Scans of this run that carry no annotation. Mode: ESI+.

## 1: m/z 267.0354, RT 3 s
267.0353=18
265.0197=21
252.9833=26
251.0049=8
248.9883=5
247.0123=5
229.0014=36
227.0223=12
225.0429=6
211.0268=6
91.0579=88
73.0474=100

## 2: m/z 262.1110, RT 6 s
239.0949=100
224.0110=4
221.0850=13
91.0579=51
73.0474=45

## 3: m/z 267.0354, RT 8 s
267.0349=20
265.0197=22
252.9835=25
251.0043=7
248.9892=5
247.0116=5
240.9468=5
229.0015=36
227.0222=11
225.0428=6
211.0272=6
91.0579=92
73.0474=100

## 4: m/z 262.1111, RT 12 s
259.9987=4
239.0951=100
221.0851=11
116.0525=4
91.0579=56
73.0475=53

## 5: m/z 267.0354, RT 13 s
267.0351=20
265.0195=21
252.9835=24
251.0042=8
248.9881=4
247.0132=5
229.0016=34
227.0221=10
225.0430=6
211.0272=6
91.0579=85
73.0474=100

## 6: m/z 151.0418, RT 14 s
151.0416=100
123.0798=55
109.1020=41
109.0655=65
105.0705=36
100.9360=60
95.0864=69
93.8732=23
93.0548=33
91.0578=26
81.0705=40
75.0445=44
73.0474=42
67.0550=38

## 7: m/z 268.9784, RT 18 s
268.9783=100
224.2712=5
222.9865=4
138.9690=3

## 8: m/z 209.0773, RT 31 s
209.0771=6
204.0717=21
186.0611=100
176.0770=29
168.0503=6
162.9934=7
158.0663=50
140.0559=7

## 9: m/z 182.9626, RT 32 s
178.0734=6
172.9776=8
162.9939=100
160.0820=7
160.0635=6
160.0449=7
154.9072=13
153.0096=35
144.9835=12
134.9989=56
116.9886=18
113.9641=9
98.9783=7
63.0830=5

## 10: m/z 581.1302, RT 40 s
369.0274=6
313.0504=100
313.0085=6
283.0397=18
266.9975=16
242.9976=4
217.0376=13
217.0125=5

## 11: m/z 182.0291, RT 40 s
175.0083=4
159.0132=100
156.9975=8
144.9976=14
130.9820=20
116.9665=15
80.9457=6

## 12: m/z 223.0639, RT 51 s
223.0627=46
208.9592=27
192.9647=100
126.9552=30
91.0572=20
58.0126=19

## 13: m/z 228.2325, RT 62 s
228.2322=100
224.2854=3
222.9768=5
204.9645=16
186.9538=13
162.9195=3
155.9952=6
137.9849=13
114.9691=8
111.9608=3
90.9476=4
71.9299=5
60.0449=5
55.9351=5

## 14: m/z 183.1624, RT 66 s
177.9563=12
159.9693=6
155.9753=20
140.9824=8
139.9821=7
137.0956=5
132.9589=8
131.9741=18
116.9664=11
113.9639=27
105.0341=5
74.0971=100
72.9376=7
57.0706=6

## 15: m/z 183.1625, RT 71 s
177.9569=5
159.9687=5
159.9459=4
155.9751=16
140.9829=5
139.9819=6
132.9595=6
131.9744=9
123.0808=4
116.9669=5
113.9639=20
74.0971=100
72.9378=6
57.0706=7

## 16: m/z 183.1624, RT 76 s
177.9572=6
155.9749=15
140.9822=8
139.9826=6
137.0971=5
132.9594=6
131.9742=11
123.0449=4
116.9664=6
113.9641=20
102.9483=7
74.0971=100
57.0707=9

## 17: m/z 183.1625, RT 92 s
177.9561=7
159.9694=6
159.9456=6
155.9752=17
140.9829=4
139.9820=6
131.9742=11
117.9663=5
116.9661=5
113.9639=23
102.9486=4
74.0971=100
72.9376=6
57.0705=7

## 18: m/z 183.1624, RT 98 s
177.9570=6
159.9693=9
155.9750=14
141.9587=5
140.9821=7
139.9824=6
131.9742=12
123.0809=5
116.9664=6
114.9491=5
113.9641=31
74.0971=100
72.9378=9
57.0706=12

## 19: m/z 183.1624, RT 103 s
177.9565=5
159.9696=6
155.9750=15
141.9584=9
140.9833=8
139.9822=8
131.9746=16
117.9665=5
116.9665=8
113.9638=40
74.0971=100
72.9378=10
57.0705=6
56.9432=6

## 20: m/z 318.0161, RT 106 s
318.0167=4
202.9525=100
116.0709=48
70.0657=20

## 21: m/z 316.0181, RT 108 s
200.9546=100
116.0709=67
70.0659=23

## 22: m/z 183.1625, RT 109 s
177.9560=5
159.9696=9
155.9752=16
141.9783=5
141.9586=6
140.9831=6
131.9742=15
113.9641=32
105.0339=5
102.9486=7
81.0704=5
74.0971=100
72.9377=8
57.0707=5

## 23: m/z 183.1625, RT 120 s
177.9552=6
159.9687=9
159.9454=6
155.9751=13
140.9821=7
139.9825=5
132.9592=8
131.9744=15
113.9640=34
90.9482=4
74.0971=100
72.9376=7
57.0706=8

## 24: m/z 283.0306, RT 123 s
268.9781=100
266.9990=13
248.7587=8
219.9568=22
140.0871=7
133.0854=14
89.0602=45

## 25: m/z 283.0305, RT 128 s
268.9782=100
267.0000=16
219.9553=17
102.9341=7
89.0601=37
87.9520=7

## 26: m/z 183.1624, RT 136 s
177.9569=7
159.9692=9
155.9751=17
141.9782=5
140.9830=5
139.9820=6
131.9745=18
117.9664=6
116.9665=8
113.9640=43
102.9484=8
90.9482=6
74.0970=100
72.9378=7

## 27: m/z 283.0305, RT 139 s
268.9788=100
266.9989=23
150.0435=11
89.0603=49
64.0057=10

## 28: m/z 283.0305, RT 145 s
268.9784=100
133.9679=10
133.0857=15
89.0602=52
79.0089=8

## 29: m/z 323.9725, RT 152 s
278.0324=4
202.9523=100
200.9532=5
198.2472=4
122.0273=28
105.0014=5
91.8670=4

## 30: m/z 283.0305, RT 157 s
268.9785=100
267.0001=17
263.7773=11
224.2842=11
186.9260=9
89.0604=45
86.8892=10
65.8892=8

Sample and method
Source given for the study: environmental samples
Instrument: Q Exactive HF
Preparation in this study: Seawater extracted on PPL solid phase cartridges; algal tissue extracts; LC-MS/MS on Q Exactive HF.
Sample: material: algal tissue extract; setting: kelp forest site 2
Project: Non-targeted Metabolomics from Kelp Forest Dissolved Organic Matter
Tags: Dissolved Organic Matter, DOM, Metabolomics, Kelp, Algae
